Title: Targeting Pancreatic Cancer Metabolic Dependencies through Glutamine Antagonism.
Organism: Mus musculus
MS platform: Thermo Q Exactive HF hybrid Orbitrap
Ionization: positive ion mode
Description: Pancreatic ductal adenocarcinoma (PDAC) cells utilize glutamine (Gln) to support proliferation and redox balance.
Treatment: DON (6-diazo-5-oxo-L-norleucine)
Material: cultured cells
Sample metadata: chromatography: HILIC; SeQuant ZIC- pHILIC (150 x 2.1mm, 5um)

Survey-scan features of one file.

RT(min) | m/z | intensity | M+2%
2.54 | 487.924 | 2.2e5 | -
2.54 | 378.357 | 2.0e5 | -
2.54 | 350.326 | 1.7e5 | -
2.54 | 766.537 | 1.7e5 | -
2.54 | 379.283 | 1.6e5 | -
2.54 | 748.578 | 1.6e5 | -
2.54 | 748.525 | 1.4e5 | -
2.54 | 692.522 | 1.3e5 | -
2.54 | 690.505 | 1.2e5 | -
2.54 | 578.417 | 1.2e5 | -
2.54 | 399.346 | 1.2e5 | -
2.54 | 326.305 | 1.2e5 | -
2.54 | 703.509 | 1.1e5 | -
2.54 | 721.555 | 9.9e4 | -
2.54 | 340.357 | 9.3e4 | -
2.54 | 131.070 | 6.9e4 | -
2.57 | 482.404 | 2.7e5 | -
2.57 | 726.542 | 2.7e5 | -
2.57 | 768.553 | 2.3e5 | -
2.57 | 403.341 | 2.1e5 | -
2.57 | 801.654 | 2.1e5 | -
2.57 | 818.625 | 1.9e5 | -
2.57 | 466.381 | 1.7e5 | -
2.57 | 818.603 | 1.7e5 | -
2.57 | 299.257 | 1.7e5 | -
2.57 | 307.190 | 1.4e5 | -
2.57 | 140.011 | 1.4e5 | -
2.57 | 375.310 | 1.1e5 | -
2.57 | 411.307 | 1.1e5 | -
2.57 | 415.341 | 1.1e5 | -
2.57 | 75.045 | 1.0e5 | -
2.57 | 362.334 | 9.5e4 | -
2.57 | 423.386 | 9.5e4 | -
2.57 | 75.044 | 8.4e4 | -
2.57 | 843.664 | 8.3e4 | -
2.57 | 780.588 | 8.3e4 | -
2.57 | 289.273 | 8.0e4 | -
2.57 | 93.786 | 6.6e4 | -
2.60 | 373.330 | 2.9e5 | -
2.60 | 172.115 | 2.8e5 | -
2.60 | 691.545 | 2.4e5 | -
2.60 | 317.304 | 2.3e5 | -
2.60 | 396.331 | 1.9e5 | -
2.60 | 700.526 | 1.6e5 | -
2.60 | 360.346 | 1.5e5 | -
2.60 | 420.367 | 1.4e5 | -
2.60 | 308.279 | 1.4e5 | -
2.60 | 171.138 | 1.4e5 | -
2.60 | 552.401 | 1.3e5 | -
2.60 | 731.575 | 1.2e5 | -
2.60 | 551.389 | 1.2e5 | -
2.60 | 734.601 | 1.1e5 | -
2.60 | 122.024 | 1.1e5 | -
2.60 | 500.378 | 8.9e4 | -
2.60 | 771.571 | 8.5e4 | -
2.60 | 78.053 | 8.0e4 | -
2.60 | 149.081 | 7.3e4 | -
2.60 | 109.101 | 7.3e4 | -
2.63 | 78.067 | 2.6e5 | -
2.63 | 122.000 | 2.6e5 | -
2.63 | 121.956 | 2.6e5 | -
2.63 | 78.078 | 2.6e5 | -
2.63 | 816.641 | 2.0e5 | -
2.63 | 333.299 | 1.9e5 | -
2.63 | 705.588 | 1.8e5 | -
2.63 | 291.252 | 1.6e5 | -
2.63 | 383.330 | 1.4e5 | -
2.63 | 78.089 | 1.4e5 | -
2.63 | 303.231 | 1.3e5 | -
2.63 | 527.316 | 1.2e5 | -
2.63 | 359.315 | 1.2e5 | -
2.63 | 378.321 | 1.1e5 | -
2.63 | 319.284 | 9.5e4 | -
2.63 | 253.216 | 8.0e4 | -
2.63 | 349.294 | 7.6e4 | -
2.63 | 263.236 | 7.2e4 | -
2.66 | 335.278 | 2.0e5 | -
2.66 | 294.206 | 1.7e5 | -
2.66 | 361.294 | 1.5e5 | -
2.66 | 78.044 | 1.3e5 | -
2.66 | 277.179 | 1.2e5 | -
2.66 | 279.231 | 1.1e5 | -
2.66 | 298.273 | 1.0e5 | -
2.66 | 385.292 | 8.9e4 | -
2.66 | 331.001 | 8.9e4 | -
2.66 | 161.096 | 8.8e4 | -
2.66 | 491.393 | 7.9e4 | -
2.66 | 391.481 | 6.1e4 | -
2.69 | 583.323 | 2.8e5 | -
2.69 | 329.004 | 2.7e5 | -
2.69 | 228.232 | 2.6e5 | -
2.69 | 581.307 | 2.3e5 | -
2.69 | 352.305 | 2.3e5 | -
2.69 | 601.333 | 2.2e5 | -
2.69 | 311.185 | 1.7e5 | -
2.69 | 754.573 | 1.4e5 | -
2.69 | 770.567 | 1.4e5 | -
2.69 | 791.625 | 1.1e5 | -
2.69 | 463.362 | 1.1e5 | -
2.69 | 305.247 | 1.0e5 | -
2.69 | 121.990 | 9.8e4 | -
2.69 | 247.226 | 9.2e4 | -
2.69 | 487.359 | 8.4e4 | -
2.69 | 433.351 | 8.1e4 | -
2.69 | 278.247 | 7.9e4 | -
2.69 | 265.252 | 6.8e4 | -
2.73 | 728.557 | 2.7e5 | -
2.73 | 78.067 | 2.5e5 | -
2.73 | 384.295 | 2.5e5 | -
2.73 | 341.304 | 1.9e5 | -
2.73 | 221.117 | 1.9e5 | -
2.73 | 442.336 | 1.9e5 | -
2.73 | 437.346 | 1.5e5 | -
2.73 | 481.311 | 1.1e5 | -
2.73 | 363.289 | 1.1e5 | -
2.73 | 846.656 | 1.1e5 | -
2.73 | 387.192 | 1.0e5 | -
2.73 | 336.310 | 9.4e4 | -
2.73 | 323.124 | 7.8e4 | -
2.73 | 674.510 | 7.6e4 | -
2.73 | 488.105 | 7.4e4 | -
2.73 | 295.226 | 7.2e4 | -
2.76 | 261.242 | 1.0e5 | -
2.76 | 263.200 | 1.0e5 | -
2.76 | 440.357 | 8.4e4 | -
2.76 | 271.226 | 6.9e4 | -
2.79 | 367.268 | 1.6e5 | -
2.79 | 239.127 | 1.5e5 | -
2.79 | 328.211 | 1.3e5 | -
2.79 | 548.370 | 8.4e4 | -
2.81 | 163.075 | 1.6e5 | -
2.81 | 200.201 | 1.6e5 | -
2.81 | 727.544 | 1.6e5 | -
2.81 | 255.122 | 1.3e5 | -
2.81 | 204.087 | 1.0e5 | -
2.81 | 229.199 | 1.0e5 | -
2.81 | 584.326 | 1.0e5 | -
2.81 | 555.292 | 9.6e4 | -
2.81 | 315.289 | 9.3e4 | -
2.81 | 317.210 | 9.1e4 | -
2.81 | 293.174 | 5.4e4 | -
2.84 | 498.345 | 2.0e5 | -
2.84 | 510.354 | 1.4e5 | -
2.84 | 295.190 | 1.1e5 | -
2.84 | 544.338 | 1.0e5 | -
2.84 | 211.169 | 8.6e4 | -
2.84 | 195.101 | 8.4e4 | -
2.84 | 335.221 | 7.5e4 | -
2.84 | 605.307 | 7.0e4 | -
2.86 | 78.055 | 2.7e5 | -
2.86 | 151.096 | 1.1e5 | -
2.86 | 546.354 | 1.0e5 | -
2.86 | 367.132 | 1.0e5 | -
2.89 | 466.328 | 2.8e5 | -
2.89 | 520.339 | 2.1e5 | -
2.89 | 91.055 | 1.8e5 | -
2.89 | 95.086 | 1.5e5 | -
2.89 | 192.138 | 1.4e5 | -
2.89 | 506.359 | 1.4e5 | -
2.89 | 214.180 | 1.2e5 | -
2.89 | 224.185 | 1.1e5 | -
2.89 | 209.153 | 1.1e5 | -
2.89 | 163.112 | 1.0e5 | -
2.89 | 175.148 | 9.7e4 | -
2.89 | 217.107 | 8.6e4 | -
2.89 | 694.563 | 5.8e4 | -
2.91 | 599.318 | 1.4e5 | -
2.91 | 502.291 | 1.3e5 | -
2.91 | 172.169 | 1.3e5 | -
2.91 | 468.344 | 1.0e5 | -
2.91 | 483.326 | 8.2e4 | -
2.91 | 398.274 | 6.9e4 | -
2.91 | 105.070 | 6.6e4 | -
2.91 | 784.619 | 5.2e4 | -
2.94 | 121.982 | 2.8e5 | -
2.94 | 78.058 | 2.5e5 | -
2.94 | 279.062 | 1.6e5 | -
2.94 | 582.412 | 1.1e5 | -
2.94 | 484.365 | 8.8e4 | -
2.94 | 81.070 | 7.2e4 | -
2.94 | 211.096 | 7.2e4 | -
2.94 | 689.557 | 6.3e4 | -
2.94 | 520.508 | 6.1e4 | -
2.94 | 75.044 | 4.8e4 | -
2.96 | 78.068 | 2.2e5 | -
2.96 | 121.981 | 2.2e5 | -
2.96 | 78.057 | 2.0e5 | -
2.96 | 335.105 | 2.0e5 | -
2.96 | 163.133 | 1.7e5 | -
2.96 | 454.292 | 1.6e5 | -
2.96 | 118.065 | 1.6e5 | -
2.96 | 160.043 | 1.6e5 | -
2.96 | 176.070 | 1.1e5 | -
2.96 | 325.248 | 1.1e5 | -
2.96 | 187.126 | 7.1e4 | -
2.96 | 606.448 | 6.4e4 | -
2.96 | 384.220 | 5.1e4 | -
2.99 | 78.056 | 2.2e5 | -
2.99 | 78.079 | 2.1e5 | -
2.99 | 216.196 | 2.1e5 | -
